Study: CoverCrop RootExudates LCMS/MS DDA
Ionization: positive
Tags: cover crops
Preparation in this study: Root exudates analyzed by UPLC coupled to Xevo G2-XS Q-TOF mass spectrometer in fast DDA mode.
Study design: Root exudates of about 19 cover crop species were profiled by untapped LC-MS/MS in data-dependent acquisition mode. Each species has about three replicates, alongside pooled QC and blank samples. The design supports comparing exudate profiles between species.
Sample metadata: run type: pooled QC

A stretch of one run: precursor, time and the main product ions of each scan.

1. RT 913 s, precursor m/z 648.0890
443.9287   999, 578.8831   892

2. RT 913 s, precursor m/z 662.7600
133.0874   531, 181.0336   510, 206.1823   404, 256.1650   404, 294.1468   659
367.1543   446, 381.1723   574, 412.3553   914, 414.0425   468, 480.8680   999
495.2755   893, 536.9897   510, 551.3363   595, 552.3320   383, 607.3867   957
617.3712   446, 619.4419   383, 654.9462   893

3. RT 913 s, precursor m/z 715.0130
115.0717   243, 117.0854   203, 133.0797   213, 173.0984   233, 429.0482   425
532.0394   273, 639.3915   203, 689.4895   203, 693.4417   314, 715.0129   999

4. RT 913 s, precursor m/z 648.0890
227.1978   666, 257.2310   666, 265.1827   899, 359.6541   599, 438.7760   599
461.2717   866, 484.2964   599, 495.2556   633, 505.0414   999, 589.4437   932
597.5171   633, 620.4185   633, 637.2520   733, 646.0468   932

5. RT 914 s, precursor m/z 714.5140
367.8183   633, 410.3723   766, 437.3872   633, 441.3268   766, 524.2166   666
674.3346   999

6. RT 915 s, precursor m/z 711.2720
173.1537   649, 247.9438   246, 265.2570   376, 315.8782   233, 337.1455   298
350.7266   584, 517.1365   233, 544.2946   246, 563.2076   285, 578.3688   506
671.4069   233, 671.4424   999, 672.3634   246, 674.1826   298, 698.1619   337
711.2697   233

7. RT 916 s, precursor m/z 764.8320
146.0199   426, 277.1902   522, 419.9960   774, 487.2698   300, 619.3687   300
683.5296   332, 720.5536   316, 723.5140   363, 723.7962   332, 724.4887   316
729.5744   537, 764.8403   999

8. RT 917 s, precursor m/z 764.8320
117.0957   217, 253.1894   217, 315.2148   349, 423.2274   217, 443.9109   229
486.0721   217, 620.1783   553, 706.9326   217, 727.3930   541, 764.8367   999

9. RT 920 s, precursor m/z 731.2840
194.1545   247, 203.0456   314, 425.1323   426, 527.2038   224, 547.3347   213
565.1239   999, 584.3919   337, 619.4187   550, 669.4791   292, 672.4437   326
684.6316   258, 685.5523   292, 690.9647   224, 714.9648   258

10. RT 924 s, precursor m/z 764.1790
144.0794   635, 210.0202   243, 387.3307   635, 622.1472   257, 649.4426   297
718.5315   270, 719.5143   364, 736.1681   999, 746.7703   391

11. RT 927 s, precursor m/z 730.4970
157.1269   605, 279.1020   756, 350.2068   605, 390.8584   666, 417.0728   575
503.0404   575, 507.3801   696, 529.6310   999, 541.3630   605, 584.8578   999
599.5120   999

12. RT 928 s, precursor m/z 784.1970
526.3403   98, 613.9846   124, 628.6837   129, 653.1733   145, 694.6937   104
784.2015   999
